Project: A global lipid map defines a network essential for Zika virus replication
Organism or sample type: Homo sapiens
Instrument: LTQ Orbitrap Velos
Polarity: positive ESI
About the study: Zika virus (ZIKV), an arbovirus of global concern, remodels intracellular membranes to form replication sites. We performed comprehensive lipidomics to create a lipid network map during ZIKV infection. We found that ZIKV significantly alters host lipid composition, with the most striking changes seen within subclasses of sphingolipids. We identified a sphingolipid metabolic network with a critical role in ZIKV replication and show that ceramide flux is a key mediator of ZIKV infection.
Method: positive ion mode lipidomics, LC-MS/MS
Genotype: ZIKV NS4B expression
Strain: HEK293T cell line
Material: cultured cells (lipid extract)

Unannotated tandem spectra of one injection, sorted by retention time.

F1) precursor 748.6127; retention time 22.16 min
# + [below 5%]
125.000
# ++ [5-30%]
185.077, 186.078
# +++ [above 30% of base peak]
184.074

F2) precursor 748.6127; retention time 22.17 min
# ++ [5-30%]
185.063, 186.069
# +++ [above 30% of base peak]
184.053

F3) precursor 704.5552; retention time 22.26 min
# + [below 5%]
339.326, 340.306, 341.292, 393.295, 564.210, 686.570
# ++ [5-30%]
364.288, 365.283, 366.275
# +++ [above 30% of base peak]
563.552

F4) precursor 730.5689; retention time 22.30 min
# + [below 5%]
339.270, 341.294, 590.246
# ++ [5-30%]
340.285, 390.269, 391.280, 392.279, 712.641
# +++ [above 30% of base peak]
589.581

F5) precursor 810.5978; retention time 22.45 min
# + [below 5%]
265.254
# ++ [5-30%]
184.074, 467.255, 751.528, 810.603
# +++ [above 30% of base peak]
146.982, 605.553, 627.535

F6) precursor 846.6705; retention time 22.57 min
# + [below 5%]
662.387, 789.626
# ++ [5-30%]
786.658, 787.727
# +++ [above 30% of base peak]
661.643, 705.633, 788.666

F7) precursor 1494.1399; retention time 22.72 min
# + [below 5%]
694.780, 745.202, 791.478
# ++ [5-30%]
633.699, 734.575, 746.095, 759.614, 760.718, 790.629, 943.715, 1450.298
# +++ [above 30% of base peak]
605.703, 606.733, 607.689, 746.875, 747.697, 748.664

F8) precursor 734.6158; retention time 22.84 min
# + [below 5%]
313.352, 594.406
# ++ [5-30%]
184.086, 537.692, 636.579
# +++ [above 30% of base peak]
555.451, 593.590

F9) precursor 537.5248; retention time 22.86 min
# + [below 5%]
165.192, 179.229, 193.105, 221.231, 264.113, 504.223, 519.990
# ++ [5-30%]
99.087, 113.148, 123.102, 126.940, 137.076, 141.109, 155.085, 169.161, 183.219, 239.221, 257.228, 263.270
# +++ [above 30% of base peak]
225.154, 281.167, 297.218

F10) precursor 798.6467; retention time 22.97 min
# + [below 5%]
658.363, 738.637
# ++ [5-30%]
532.398, 739.597, 798.635
# +++ [above 30% of base peak]
184.011, 657.603

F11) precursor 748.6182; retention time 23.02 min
# + [below 5%]
186.035, 479.364
# ++ [5-30%]
185.001, 607.625
# +++ [above 30% of base peak]
183.987

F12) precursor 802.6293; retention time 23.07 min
# + [below 5%]
491.307, 509.478, 760.455
# ++ [5-30%]
185.028, 414.267, 661.598, 679.573
# +++ [above 30% of base peak]
184.034, 759.539

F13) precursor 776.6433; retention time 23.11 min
# + [below 5%]
635.685
# ++ [5-30%]
185.064, 186.048, 733.578
# +++ [above 30% of base peak]
184.068

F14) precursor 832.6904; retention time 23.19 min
# + [below 5%]
415.476, 443.423, 492.425, 648.646, 670.749, 731.766, 775.586, 789.691, 814.831
# ++ [5-30%]
418.332, 633.749, 691.674, 773.669
# +++ [above 30% of base peak]
647.663, 774.700

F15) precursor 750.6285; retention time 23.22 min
# + [below 5%]
125.000
# ++ [5-30%]
185.077, 186.078
# +++ [above 30% of base peak]
184.074

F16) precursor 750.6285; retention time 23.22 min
# ++ [5-30%]
185.066, 186.090
# +++ [above 30% of base peak]
184.069

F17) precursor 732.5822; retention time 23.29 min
# + [below 5%]
267.257, 713.753
# ++ [5-30%]
339.327, 340.325, 341.337, 367.332, 369.344, 591.598
# +++ [above 30% of base peak]
364.264, 365.283, 366.279, 368.335, 392.314, 393.300, 394.300, 714.607

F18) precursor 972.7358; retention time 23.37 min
# ++ [5-30%]
349.391, 381.185, 635.939, 668.623, 912.888, 915.122, 926.778, 927.887
# +++ [above 30% of base peak]
493.653, 524.526, 607.737, 629.718, 648.765, 749.375, 941.668, 943.165, 954.969

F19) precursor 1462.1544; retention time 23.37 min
# ++ [5-30%]
757.457, 954.897, 1179.168, 1443.978
# +++ [above 30% of base peak]
365.292, 392.290, 590.473, 730.593, 731.780, 916.735, 1132.901, 1418.363

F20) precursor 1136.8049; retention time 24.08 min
# ++ [5-30%]
492.519, 516.373, 537.670, 564.664, 777.535, 826.467, 852.687, 1034.736, 1051.903, 1082.760, 1090.890, 1103.566, 1132.323
# +++ [above 30% of base peak]
797.461, 802.759, 824.697, 846.015, 1020.817, 1078.961, 1081.311, 1119.072, 1119.968

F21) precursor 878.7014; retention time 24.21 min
# + [below 5%]
464.378, 492.486, 592.548, 820.742, 860.822
# ++ [5-30%]
520.461, 657.657, 737.689, 818.620, 819.695
# +++ [above 30% of base peak]
184.008

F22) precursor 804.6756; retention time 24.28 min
# + [below 5%]
125.000
# ++ [5-30%]
185.077, 186.078
# +++ [above 30% of base peak]
184.074

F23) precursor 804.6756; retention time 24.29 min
# ++ [5-30%]
185.037, 186.038, 663.651
# +++ [above 30% of base peak]
184.037

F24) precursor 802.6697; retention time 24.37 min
# ++ [5-30%]
185.097
# +++ [above 30% of base peak]
184.014

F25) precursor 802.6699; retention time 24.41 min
# + [below 5%]
617.614, 661.666, 759.688
# +++ [above 30% of base peak]
184.009, 802.661

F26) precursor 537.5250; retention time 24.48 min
# + [below 5%]
123.150, 151.082, 165.152, 193.208, 282.202, 298.092
# ++ [5-30%]
113.136, 127.097, 137.076, 141.119, 155.124, 169.127, 183.160, 239.208, 263.299
# +++ [above 30% of base peak]
225.238, 281.204, 297.320

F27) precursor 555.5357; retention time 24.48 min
# + [below 5%]
232.980, 268.262, 288.351, 309.194, 311.320, 387.430, 495.200, 540.234
# ++ [5-30%]
313.303, 538.299, 547.031
# +++ [above 30% of base peak]
537.584

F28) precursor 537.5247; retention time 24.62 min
# + [below 5%]
151.057, 165.188, 179.228, 193.189, 211.169, 519.720
# ++ [5-30%]
99.005, 113.099, 123.066, 127.067, 141.135, 169.172, 239.161, 257.258, 280.331, 309.336
# +++ [above 30% of base peak]
263.314, 281.248, 297.292

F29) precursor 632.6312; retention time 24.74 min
# + [below 5%]
283.279, 368.420, 612.860, 615.454
# ++ [5-30%]
266.267, 282.284, 601.699, 602.693
# +++ [above 30% of base peak]
264.287, 265.282, 613.746, 614.671

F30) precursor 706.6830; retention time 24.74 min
# + [below 5%]
396.436, 543.461, 632.679, 662.730, 664.660, 689.644
# ++ [5-30%]
184.204, 356.432, 357.393, 433.215, 453.304, 454.488, 532.756, 565.593, 581.506, 582.920, 646.812, 688.683
# +++ [above 30% of base peak]
579.481, 580.501, 630.753, 648.548

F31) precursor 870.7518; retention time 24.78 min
# + [below 5%]
125.000, 282.281, 632.641, 824.606, 851.610
# ++ [5-30%]
264.270
# +++ [above 30% of base peak]
184.074

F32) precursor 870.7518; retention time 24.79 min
# + [below 5%]
795.733, 813.455, 824.729, 851.686
# ++ [5-30%]
184.021, 632.708, 650.681
# +++ [above 30% of base peak]
794.716, 812.592

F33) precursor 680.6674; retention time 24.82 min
# + [below 5%]
332.062, 336.297, 358.372, 370.424, 390.319, 428.381, 483.815, 544.030, 605.300, 611.957, 623.377, 625.894, 648.568
# ++ [5-30%]
330.360, 429.262, 620.651, 624.516, 645.631
# +++ [above 30% of base peak]
604.691, 622.598, 662.747, 663.576

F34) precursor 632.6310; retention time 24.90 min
# + [below 5%]
95.086, 121.101, 253.273, 368.391, 369.393, 392.391, 613.614
# ++ [5-30%]
250.254, 251.257, 252.270, 266.275, 280.264, 281.268, 282.281, 283.283, 614.622, 632.634
# +++ [above 30% of base peak]
262.254, 263.257, 264.270, 265.273

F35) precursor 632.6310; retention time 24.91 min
# + [below 5%]
266.272, 280.287, 281.281, 282.275, 368.433, 369.409, 612.821
# ++ [5-30%]
262.276, 263.262, 265.277, 601.712, 602.697, 615.409
# +++ [above 30% of base peak]
264.291, 613.746, 614.676

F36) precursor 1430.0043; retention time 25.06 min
# ++ [5-30%]
757.377, 854.145, 875.445, 1401.613
# +++ [above 30% of base peak]
577.328, 608.768, 826.834, 827.503, 853.083, 855.566, 865.679, 883.582, 1020.803, 1128.340, 1357.823, 1367.951, 1370.720, 1394.041, 1411.162, 1412.192

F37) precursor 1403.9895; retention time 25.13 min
# ++ [5-30%]
783.362, 843.577, 857.693, 1200.150, 1387.663
# +++ [above 30% of base peak]
897.682, 1340.281, 1362.812, 1386.185

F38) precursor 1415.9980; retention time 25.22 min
# ++ [5-30%]
658.533, 840.598, 877.769, 1372.258
# +++ [above 30% of base peak]
545.874, 552.608, 576.584, 606.853, 813.836, 821.469, 822.601, 824.292, 825.315, 838.536, 839.448, 851.421, 871.230, 879.494, 1133.741, 1163.812, 1326.234, 1398.229

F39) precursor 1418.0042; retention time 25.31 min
# ++ [5-30%]
325.207, 717.673, 802.450, 843.631, 854.897, 873.441, 879.789, 1079.805, 1095.115, 1251.100, 1287.098, 1296.249, 1298.445, 1323.333, 1328.988, 1383.483, 1389.877, 1401.948
# +++ [above 30% of base peak]
844.543, 853.558, 872.782, 1401.043

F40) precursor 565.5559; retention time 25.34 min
# + [below 5%]
137.083, 221.223, 263.242
# ++ [5-30%]
113.090, 123.074, 127.082, 141.103, 151.148, 155.118, 165.175, 169.118, 183.187, 197.199, 211.180, 239.241, 257.270, 281.275, 325.399
# +++ [above 30% of base peak]
253.199, 291.322, 297.305, 309.282

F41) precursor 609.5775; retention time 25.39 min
# + [below 5%]
138.137, 152.102, 165.033, 326.389, 592.637
# ++ [5-30%]
137.050, 151.105, 249.228, 250.269, 269.326, 313.314, 339.406
# +++ [above 30% of base peak]
267.267, 268.297, 591.632

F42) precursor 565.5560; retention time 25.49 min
# + [below 5%]
125.102, 137.143, 221.264, 225.220, 267.149, 325.283
# ++ [5-30%]
113.089, 123.098, 127.094, 141.001, 155.052, 165.079, 197.149, 211.155, 239.196, 257.244, 263.304
# +++ [above 30% of base peak]
169.217, 253.257, 291.292, 297.226, 309.223

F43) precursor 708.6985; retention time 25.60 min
# + [below 5%]
283.250, 359.390, 397.134, 398.317, 455.321, 463.866, 523.619, 529.490, 549.622, 618.741, 624.839, 649.326, 662.764
# ++ [5-30%]
633.596, 663.526, 673.575, 690.603, 691.694
# +++ [above 30% of base peak]
632.765, 650.610

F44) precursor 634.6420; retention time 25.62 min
# + [below 5%]
254.276, 368.390, 369.394, 615.628, 634.645
# ++ [5-30%]
252.269, 253.273, 266.275, 282.280, 283.283, 284.286, 616.637
# +++ [above 30% of base peak]
264.270, 265.273

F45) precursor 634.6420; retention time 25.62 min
# + [below 5%]
368.425, 614.851, 617.529
# ++ [5-30%]
266.298, 282.296, 283.310, 369.402, 603.730, 604.709
# +++ [above 30% of base peak]
264.309, 265.278, 615.753, 616.679

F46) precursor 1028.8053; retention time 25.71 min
# + [below 5%]
504.615, 522.350, 524.346, 740.664, 747.042, 774.694, 792.794, 910.292, 938.671, 969.050, 983.888, 990.727, 997.823, 1000.319
# ++ [5-30%]
764.659, 845.800, 970.044, 982.930, 998.976, 1010.928, 1011.818
# +++ [above 30% of base peak]
1028.794

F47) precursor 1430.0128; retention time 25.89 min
# + [below 5%]
835.564, 855.791, 880.503
# ++ [5-30%]
577.544, 579.640, 833.594, 854.431, 1412.184
# +++ [above 30% of base peak]
578.588, 851.604, 852.599, 853.564

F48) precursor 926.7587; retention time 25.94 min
# ++ [5-30%]
494.431, 522.394, 644.533, 663.242, 672.616, 673.738, 691.615, 730.720, 743.758, 760.616, 839.732, 868.871, 880.714, 892.815, 896.644, 907.954
# +++ [above 30% of base peak]
504.514, 662.545, 674.647, 692.727, 867.821, 908.930

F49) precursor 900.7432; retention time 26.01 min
# + [below 5%]
504.419, 618.675, 840.776, 842.765, 882.905, 883.862
# ++ [5-30%]
636.624
# +++ [above 30% of base peak]
184.001

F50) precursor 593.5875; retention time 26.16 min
# + [below 5%]
281.806
# ++ [5-30%]
113.046, 127.064, 141.050, 151.164, 155.096, 169.135, 183.148, 197.193, 211.230, 239.273, 253.186, 263.293, 291.267, 295.339, 309.306, 325.383, 585.277
# +++ [above 30% of base peak]
225.191, 281.172, 337.357, 353.332

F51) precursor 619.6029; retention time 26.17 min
# ++ [5-30%]
135.138, 137.059, 151.131, 155.202, 169.194, 177.175, 183.214, 197.147, 211.217, 233.273, 263.294, 269.306, 289.356, 291.348, 307.355, 321.350, 379.413, 601.597
# +++ [above 30% of base peak]
281.300, 309.251, 363.410, 368.449

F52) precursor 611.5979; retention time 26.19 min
# + [below 5%]
343.311, 360.280, 369.441, 513.506, 514.484, 540.357, 551.368, 555.609, 566.440, 575.356, 581.930, 603.580, 605.883
# ++ [5-30%]
355.149, 356.134, 357.272, 359.174, 473.475, 553.259, 594.533
# +++ [above 30% of base peak]
593.624, 611.590

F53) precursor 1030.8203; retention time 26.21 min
# ++ [5-30%]
522.542, 616.958, 679.584, 692.511, 709.953, 718.767, 748.729, 845.526, 847.920, 890.639, 970.872, 971.887, 983.723, 984.937, 988.791, 994.932, 1013.859, 1015.266
# +++ [above 30% of base peak]
504.500, 766.666, 1000.920, 1013.019

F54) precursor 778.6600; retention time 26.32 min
# ++ [5-30%]
107.040, 171.121, 178.132, 183.968, 184.076, 209.012, 225.008, 227.022, 243.020, 255.055, 284.301, 357.784, 368.330, 389.784, 491.344, 571.697, 739.873
# +++ [above 30% of base peak]
221.049, 237.043, 239.059, 253.039, 271.050

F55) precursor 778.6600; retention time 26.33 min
# + [below 5%]
744.384, 762.425
# ++ [5-30%]
731.597, 760.807, 761.620, 778.668
# +++ [above 30% of base peak]
743.650

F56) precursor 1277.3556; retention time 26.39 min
# ++ [5-30%]
295.153, 298.832, 325.038, 326.975, 342.046, 343.133, 370.098, 415.162, 1219.396
# +++ [above 30% of base peak]
281.042, 341.074, 355.070, 356.107, 357.166, 429.050, 430.085, 431.186, 503.262, 504.255, 505.181, 1260.071, 1261.134

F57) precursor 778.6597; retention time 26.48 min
# + [below 5%]
507.523, 744.426, 762.790
# ++ [5-30%]
731.659, 760.918, 761.701
# +++ [above 30% of base peak]
743.617

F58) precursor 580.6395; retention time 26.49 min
# + [below 5%]
268.313
# ++ [5-30%]
296.357, 324.402
# +++ [above 30% of base peak]
562.735, 563.746

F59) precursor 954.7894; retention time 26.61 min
# + [below 5%]
476.441, 494.539, 504.517, 522.616, 553.622, 690.630, 700.724, 703.699, 716.413, 717.460, 718.620, 744.638, 771.948, 849.943, 853.742, 894.919, 911.909, 912.679, 913.935, 916.530
# ++ [5-30%]
896.034
# +++ [above 30% of base peak]
954.777

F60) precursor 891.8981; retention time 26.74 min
# + [below 5%]
342.357, 606.603, 891.901
# ++ [5-30%]
268.301, 338.307
# +++ [above 30% of base peak]
341.354, 605.600

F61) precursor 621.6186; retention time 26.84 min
# ++ [5-30%]
113.077, 211.164, 239.227, 263.214
# +++ [above 30% of base peak]
141.057, 155.112, 169.105, 183.168, 197.135, 225.197, 253.262, 281.264, 291.365, 297.297, 309.330, 338.310, 347.416, 353.413, 365.386, 381.430, 603.520, 604.603

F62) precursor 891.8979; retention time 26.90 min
# + [below 5%]
891.901
# ++ [5-30%]
268.301, 338.307
# +++ [above 30% of base peak]
341.354, 605.601

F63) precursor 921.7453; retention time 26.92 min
# + [below 5%]
415.063, 573.356, 574.573, 598.556, 617.714, 637.640, 639.510, 697.787, 721.549, 861.910, 876.369, 885.697, 889.834, 891.308, 894.608, 895.889
# ++ [5-30%]
600.554, 650.625, 669.364, 862.727, 904.657
# +++ [above 30% of base peak]
921.754
